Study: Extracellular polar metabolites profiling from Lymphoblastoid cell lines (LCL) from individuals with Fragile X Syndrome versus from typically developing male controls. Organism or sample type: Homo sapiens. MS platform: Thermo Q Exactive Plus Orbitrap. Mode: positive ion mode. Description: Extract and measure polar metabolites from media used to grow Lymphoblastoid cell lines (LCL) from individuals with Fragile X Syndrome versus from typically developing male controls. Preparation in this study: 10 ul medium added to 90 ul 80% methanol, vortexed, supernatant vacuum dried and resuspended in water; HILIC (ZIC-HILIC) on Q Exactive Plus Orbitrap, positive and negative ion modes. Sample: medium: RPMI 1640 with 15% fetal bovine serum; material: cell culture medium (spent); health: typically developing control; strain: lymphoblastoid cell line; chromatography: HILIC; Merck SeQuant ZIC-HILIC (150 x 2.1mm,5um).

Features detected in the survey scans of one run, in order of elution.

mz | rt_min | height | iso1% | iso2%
166.097 | 9.49 | 3.8e4 | - | -
150.091 | 9.49 | 3.7e4 | - | -
394.927 | 9.51 | 1.3e5 | - | -
212.084 | 9.51 | 5.3e4 | - | -
87.044 | 9.51 | 4.5e4 | - | -
136.087 | 9.54 | 1.1e5 | - | -
262.103 | 9.54 | 1.1e5 | - | -
134.071 | 9.54 | 4.7e4 | - | -
160.152 | 9.54 | 4.2e4 | - | -
324.216 | 9.54 | 3.1e4 | - | -
122.060 | 9.56 | 5.8e4 | - | -
130.154 | 9.56 | 4.6e4 | - | -
170.081 | 9.56 | 4.6e4 | - | -
213.160 | 9.56 | 4.4e4 | - | -
161.096 | 9.56 | 4.1e4 | - | -
213.094 | 9.56 | 3.7e4 | - | -
237.087 | 9.59 | 9.8e4 | - | -
112.040 | 9.59 | 5.2e4 | - | -
188.092 | 9.59 | 5.1e4 | - | -
309.973 | 9.59 | 5.0e4 | - | -
709.513 | 9.59 | 3.7e4 | - | -
203.006 | 9.61 | 2.0e5 | - | -
255.097 | 9.61 | 1.6e5 | - | -
152.071 | 9.61 | 1.4e5 | - | -
256.081 | 9.61 | 1.2e5 | - | -
273.108 | 9.61 | 8.5e4 | - | -
195.113 | 9.61 | 5.5e4 | - | -
138.091 | 9.61 | 5.4e4 | - | -
165.102 | 9.61 | 4.5e4 | - | -
177.102 | 9.61 | 4.1e4 | - | -
416.860 | 9.63 | 4.8e5 | - | -
461.918 | 9.63 | 4.2e5 | - | -
98.984 | 9.63 | 1.6e5 | - | -
204.087 | 9.63 | 1.1e5 | - | -
237.954 | 9.63 | 1.1e5 | - | -
202.107 | 9.63 | 4.7e4 | - | -
166.046 | 9.63 | 3.7e4 | - | -
134.045 | 9.66 | 3.1e5 | - | -
336.894 | 9.66 | 2.0e5 | - | -
238.071 | 9.66 | 2.0e5 | - | -
414.884 | 9.66 | 1.8e5 | - | -
236.957 | 9.66 | 1.6e5 | - | -
88.040 | 9.66 | 1.1e5 | - | -
136.076 | 9.66 | 9.8e4 | - | -
318.202 | 9.66 | 7.7e4 | - | -
182.081 | 9.66 | 5.8e4 | - | -
388.341 | 9.66 | 5.4e4 | - | -
498.808 | 9.66 | 5.1e4 | - | -
294.905 | 9.66 | 4.8e4 | - | -
178.086 | 9.66 | 4.5e4 | - | -
460.823 | 9.68 | 2.3e5 | - | -
276.155 | 9.68 | 8.0e4 | - | -
149.071 | 9.68 | 7.8e4 | - | -
483.899 | 9.68 | 6.6e4 | - | -
154.086 | 9.71 | 2.0e5 | - | -
162.076 | 9.71 | 6.2e4 | - | -
578.774 | 9.71 | 6.1e4 | - | -
101.116 | 9.71 | 4.6e4 | - | -
168.065 | 9.71 | 4.0e4 | - | -
353.137 | 9.73 | 4.8e4 | - | -
237.196 | 9.73 | 3.6e4 | - | -
130.123 | 9.75 | 1.3e5 | - | -
912.994 | 9.75 | 1.2e5 | - | -
155.118 | 9.75 | 6.2e4 | - | -
236.149 | 9.75 | 3.4e4 | - | -
247.140 | 9.78 | 2.8e5 | - | -
190.107 | 9.78 | 1.9e5 | - | -
223.074 | 9.78 | 9.2e4 | - | -
482.805 | 9.78 | 8.3e4 | - | -
75.094 | 9.78 | 7.4e4 | - | -
403.083 | 9.80 | 1.4e5 | - | -
115.095 | 9.80 | 8.6e4 | - | -
385.073 | 9.80 | 7.4e4 | - | -
274.092 | 9.80 | 7.3e4 | - | -
214.099 | 9.80 | 6.9e4 | - | -
172.169 | 9.80 | 6.8e4 | - | -
129.055 | 9.80 | 6.0e4 | - | -
358.233 | 9.80 | 4.4e4 | - | -
292.102 | 9.82 | 1.6e5 | - | -
206.102 | 9.82 | 1.3e5 | - | -
357.933 | 9.82 | 1.3e5 | - | -
120.966 | 9.82 | 1.1e5 | - | -
136.062 | 9.82 | 8.6e4 | - | -
145.133 | 9.82 | 7.6e4 | - | -
293.907 | 9.82 | 6.9e4 | - | -
169.133 | 9.85 | 5.0e4 | - | -
192.138 | 9.85 | 4.7e4 | - | -
335.931 | 9.87 | 1.1e5 | - | -
309.128 | 9.87 | 6.1e4 | - | -
358.875 | 9.90 | 2.1e5 | - | -
140.082 | 9.90 | 1.6e5 | - | -
98.060 | 9.90 | 8.0e4 | - | -
338.901 | 9.90 | 5.3e4 | - | -
163.123 | 9.90 | 4.8e4 | - | -
146.980 | 9.92 | 3.8e5 | - | -
379.915 | 9.92 | 8.3e4 | - | -
114.105 | 9.92 | 6.9e4 | - | -
178.035 | 9.92 | 5.3e4 | - | -
912.729 | 9.94 | 2.7e5 | - | -
380.857 | 9.94 | 2.0e5 | - | -
171.145 | 9.94 | 8.3e4 | - | -
213.094 | 9.94 | 6.7e4 | - | -
414.863 | 9.97 | 9.5e4 | - | -
278.909 | 9.97 | 9.4e4 | - | -
238.952 | 9.97 | 6.7e4 | - | -
315.889 | 9.97 | 6.0e4 | - | -
278.880 | 9.97 | 5.3e4 | - | -
104.114 | 9.99 | 4.5e5 | - | -
104.142 | 9.99 | 3.9e5 | - | -
224.111 | 9.99 | 1.1e5 | - | -
126.066 | 9.99 | 1.1e5 | - | -
300.983 | 9.99 | 1.0e5 | - | -
436.865 | 9.99 | 9.6e4 | - | -
183.974 | 9.99 | 8.3e4 | - | -
259.190 | 9.99 | 8.0e4 | - | -
104.118 | 10.02 | 3.8e5 | - | -
109.064 | 10.02 | 2.0e5 | - | -
382.865 | 10.02 | 1.4e5 | - | -
262.906 | 10.04 | 3.4e5 | - | -
104.074 | 10.04 | 2.3e5 | - | -
298.092 | 10.04 | 1.6e5 | - | -
458.847 | 10.04 | 1.1e5 | - | -
381.951 | 10.04 | 6.9e4 | - | -
104.101 | 10.06 | 3.2e5 | - | -
402.839 | 10.06 | 1.0e5 | - | -
413.865 | 10.06 | 7.5e4 | - | -
531.350 | 10.06 | 7.3e4 | - | -
70.066 | 10.09 | 4.9e5 | - | -
284.196 | 10.09 | 2.9e5 | - | -
105.045 | 10.09 | 8.3e4 | - | -
193.133 | 10.11 | 9.8e4 | - | -
130.097 | 10.11 | 7.3e4 | - | -
259.956 | 10.11 | 6.2e4 | - | -
162.076 | 10.11 | 5.7e4 | - | -
106.086 | 10.11 | 5.7e4 | - | -
182.081 | 10.11 | 3.5e4 | - | -
150.055 | 10.11 | 3.3e4 | - | -
291.129 | 10.14 | 2.9e5 | - | -
163.098 | 10.14 | 8.6e4 | - | -
122.097 | 10.14 | 6.1e4 | - | -
161.096 | 10.14 | 5.1e4 | - | -
120.966 | 10.14 | 4.5e4 | - | -
267.107 | 10.16 | 2.6e5 | - | -
277.139 | 10.16 | 6.9e4 | - | -
146.117 | 10.16 | 5.0e4 | - | -
293.907 | 10.16 | 4.9e4 | - | -
709.512 | 10.16 | 4.3e4 | - | -
82.053 | 10.16 | 3.6e4 | - | -
112.040 | 10.16 | 3.4e4 | - | -
291.166 | 10.18 | 2.4e5 | - | -
300.891 | 10.18 | 1.1e5 | - | -
317.131 | 10.18 | 8.7e4 | - | -
240.924 | 10.18 | 7.6e4 | - | -
108.056 | 10.18 | 6.0e4 | - | -
315.152 | 10.18 | 5.0e4 | - | -
146.043 | 10.18 | 4.6e4 | - | -
243.026 | 10.18 | 4.5e4 | - | -
136.112 | 10.18 | 3.5e4 | - | -
232.118 | 10.21 | 1.1e5 | - | -
267.062 | 10.21 | 8.5e4 | - | -
120.102 | 10.21 | 8.4e4 | - | -
266.108 | 10.21 | 7.2e4 | - | -
138.066 | 10.21 | 5.6e4 | - | -
170.117 | 10.21 | 5.4e4 | - | -
291.155 | 10.21 | 4.5e4 | - | -
253.022 | 10.21 | 3.3e4 | - | -
309.165 | 10.23 | 1.5e5 | - | -
172.169 | 10.23 | 5.5e4 | - | -
209.033 | 10.23 | 5.4e4 | - | -
158.922 | 10.23 | 4.0e4 | - | -
139.098 | 10.26 | 9.6e4 | - | -
88.079 | 10.26 | 5.4e4 | - | -
358.233 | 10.26 | 4.5e4 | - | -
171.076 | 10.26 | 4.4e4 | - | -
149.071 | 10.26 | 4.0e4 | - | -
178.058 | 10.26 | 3.7e4 | - | -
186.112 | 10.26 | 3.6e4 | - | -
109.076 | 10.28 | 1.1e5 | - | -
141.066 | 10.28 | 5.1e4 | - | -
283.121 | 10.28 | 4.4e4 | - | -
244.896 | 10.28 | 3.6e4 | - | -
123.075 | 10.30 | 1.8e5 | - | -
272.258 | 10.30 | 4.3e4 | - | -
195.113 | 10.30 | 4.2e4 | - | -
220.133 | 10.30 | 3.7e4 | - | -
277.103 | 10.33 | 1.4e5 | - | -
233.124 | 10.33 | 8.5e4 | - | -
124.041 | 10.33 | 8.0e4 | - | -
111.075 | 10.33 | 6.7e4 | - | -
160.097 | 10.33 | 4.6e4 | - | -
120.066 | 10.33 | 4.5e4 | - | -
100.040 | 10.33 | 3.6e4 | - | -
159.076 | 10.33 | 3.2e4 | - | -
173.092 | 10.33 | 3.2e4 | - | -
98.097 | 10.35 | 4.7e5 | - | -
201.984 | 10.35 | 1.8e5 | - | -
295.093 | 10.35 | 1.8e5 | - | -
370.073 | 10.35 | 1.2e5 | - | -
145.051 | 10.35 | 5.7e4 | - | -
169.133 | 10.35 | 5.2e4 | - | -
